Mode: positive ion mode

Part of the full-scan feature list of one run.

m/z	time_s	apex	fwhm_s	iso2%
335.460	171	4.5e3	3	-
675.573	171	4.3e3	3	-
562.982	171	4.3e3	3	-
482.843	171	4.1e3	2	-
300.492	171	3.7e3	3	-
346.969	171	3.6e3	2	-
388.006	171	4.5e3	3	-
316.486	171	4.4e3	2	-
675.580	171	4.3e3	3	-
675.773	171	4.2e3	2	-
326.455	171	3.5e3	3	-
581.298	171	3.1e3	4	-
525.973	172	3.3e3	3	-
491.505	172	1.8e4	2	-
491.251	172	1.6e4	2	-
554.264	172	7.9e3	2	-
565.606	172	6.8e3	2	-
566.290	172	6.3e3	2	-
500.188	172	5.3e3	2	-
333.796	172	4.3e3	2	-
492.006	172	3.9e3	3	-
654.666	172	3.7e3	2	-
804.369	172	1.0e4	2	-
491.759	172	9.6e3	3	-
531.256	172	8.5e3	2	-
398.950	172	7.3e3	3	-
796.374	172	6.7e3	2	-
470.253	172	6.2e3	2	-
479.241	172	4.7e3	2	-
478.987	172	3.8e3	3	-
487.557	172	3.5e3	2	-
406.936	172	3.1e3	2	-
393.809	173	1.8e4	2	-
322.352	173	1.2e4	3	-
625.667	173	1.2e4	3	-
804.363	173	1.1e4	2	-
549.232	173	9.9e3	3	-
322.556	173	9.9e3	2	-
412.176	173	9.6e3	2	-
398.944	173	8.0e3	2	-
403.441	173	7.8e3	2	-
412.426	173	7.4e3	2	-
566.039	173	7.2e3	2	-
398.695	173	7.0e3	2	-
442.559	173	6.2e3	2	-
663.337	173	5.8e3	2	-
322.755	173	5.6e3	3	-
823.334	173	5.4e3	2	-
565.791	173	5.1e3	2	-
543.907	173	4.2e3	2	-
815.356	173	4.0e3	2	-
388.950	173	3.9e3	2	-
594.804	173	3.7e3	2	-
408.181	173	3.6e3	1	-
406.680	173	3.3e3	2	-
360.191	173	3.2e3	3	-
520.803	173	2.1e4	2	-
823.346	173	4.0e3	3	-
541.903	173	3.9e3	2	-
580.829	173	3.1e3	2	-
416.248	173	9.8e3	2	-
562.625	173	3.4e3	2	-
769.889	174	1.3e4	2	-
514.266	174	1.1e4	2	-
526.253	174	8.9e3	2	-
656.312	174	3.6e3	2	-
542.936	174	3.1e3	2	-
407.455	174	6.0e3	2	-
543.279	174	3.1e3	2	-
520.333	175	2.1e4	2	-
525.285	175	1.4e4	2	-
777.728	175	5.5e3	3	-
407.712	175	5.4e3	3	-
593.286	175	4.8e3	3	-
553.327	175	3.5e3	2	-
583.797	175	2.0e4	3	-
583.547	175	1.2e4	2	-
584.301	175	6.7e3	3	-
139.987	175	5.1e3	51	-
777.716	175	4.7e3	3	-
572.815	176	1.3e4	2	-
394.858	176	6.3e3	2	-
231.907	176	6.2e3	11	-
591.790	176	4.5e3	2	-
564.317	176	5.1e3	2	-
471.258	176	4.0e3	3	-
444.236	176	3.8e3	2	-
483.760	176	3.8e3	2	-
304.211	176	3.7e3	2	-
756.359	176	3.5e3	2	-
274.965	176	3.1e3	7	-
272.933	177	8.1e3	15	-
236.999	177	5.8e3	21	-
620.796	177	4.8e3	2	-
634.070	177	3.8e3	3	-
400.241	177	6.5e3	2	-
118.122	177	6.3e3	4	-
610.843	177	3.7e3	2	-
514.803	177	3.3e3	2	-
434.722	177	1.3e4	2	-
671.814	177	1.1e4	2	-
443.453	177	9.0e3	3	-
460.860	177	6.4e3	2	-
599.844	177	5.8e3	1	-
345.897	177	5.0e3	2	-
590.935	177	5.0e3	3	-
866.926	177	4.0e3	3	-
346.149	177	3.8e3	2	-
443.704	178	8.8e3	3	-
147.035	178	4.9e3	69	-
218.974	178	4.4e3	6	-
273.951	178	5.5e3	2	-
185.115	178	4.6e3	2	-
441.758	178	1.1e4	2	-
588.342	178	5.1e3	2	-
441.507	178	8.3e3	3	-
255.010	178	3.5e3	15	-
564.358	179	1.4e4	2	-
705.845	179	1.3e4	2	-
381.846	179	9.7e3	2	-
442.764	179	5.9e3	1	-
475.736	179	5.1e3	2	-
461.737	179	3.7e3	2	-
572.266	179	3.4e3	2	-
483.549	179	3.3e3	2	-
276.126	179	8.8e3	2	-
472.715	179	7.7e3	3	-
473.734	179	6.1e3	3	-
884.515	179	6.0e3	2	-
579.286	179	4.9e3	2	-
454.981	179	4.6e3	2	-
478.205	179	1.7e4	2	-
478.455	179	1.6e4	2	-
464.973	179	1.6e4	2	-
375.577	179	1.4e4	2	-
637.269	179	1.4e4	2	-
465.223	179	1.2e4	2	-
936.420	179	9.2e3	2	-
474.461	179	7.8e3	2	-
474.909	179	6.9e3	4	-
712.359	179	5.9e3	3	-
473.481	179	5.8e3	3	-
928.939	179	5.8e3	2	-
631.941	179	5.6e3	2	-
474.212	179	5.5e3	2	-
955.389	179	5.5e3	2	-
472.964	179	5.3e3	2	-
454.727	179	5.3e3	1	-
304.486	179	4.6e3	2	-
612.424	179	4.2e3	2	-
405.526	179	3.9e3	2	-
947.409	179	3.9e3	2	-
472.458	179	3.4e3	2	-
487.692	179	3.3e3	2	-
382.967	179	3.2e3	2	-
382.767	179	3.2e3	2	-
437.253	180	2.1e4	2	-
469.466	180	1.7e4	2	-
619.299	180	1.1e4	2	-
375.777	180	5.5e3	2	-
663.327	180	3.6e3	2	-
478.957	180	3.4e3	2	-
664.662	180	1.9e4	2	-
665.332	180	1.3e4	3	-
436.751	180	5.4e3	2	-
508.236	180	5.4e3	2	-
508.491	180	5.3e3	2	-
508.793	180	4.1e3	2	-
677.316	180	3.4e3	2	-
183.186	180	3.3e3	2	-
524.779	181	4.4e3	2	-
198.939	181	1.6e4	1	-
231.910	181	1.1e4	3	-
318.876	181	1.0e4	2	-
393.210	181	8.0e3	3	-
273.951	181	6.8e3	2	-
280.093	181	6.4e3	3	-
179.064	181	4.2e3	3	-
167.013	181	1.7e4	119	-
255.942	181	1.4e4	4	-
520.600	182	4.0e3	2	-
652.022	182	3.4e3	2	-
333.832	182	3.1e3	2	-
255.945	182	1.3e4	8	-
472.769	182	4.7e3	2	-
608.383	182	9.6e3	2	-
467.578	182	5.3e3	2	-
613.333	182	5.2e3	2	-
830.417	182	3.9e3	2	-
566.601	182	3.7e3	2	-
425.202	182	3.3e3	2	-
553.951	183	1.4e4	2	-
283.096	183	3.9e3	3	-
497.578	183	3.5e3	1	-
256.954	183	3.5e3	11	-
231.907	183	6.0e3	4	-
646.987	183	3.5e3	2	-
551.124	183	3.1e3	2	-
480.248	184	2.1e4	2	-
479.997	184	1.9e4	2	-
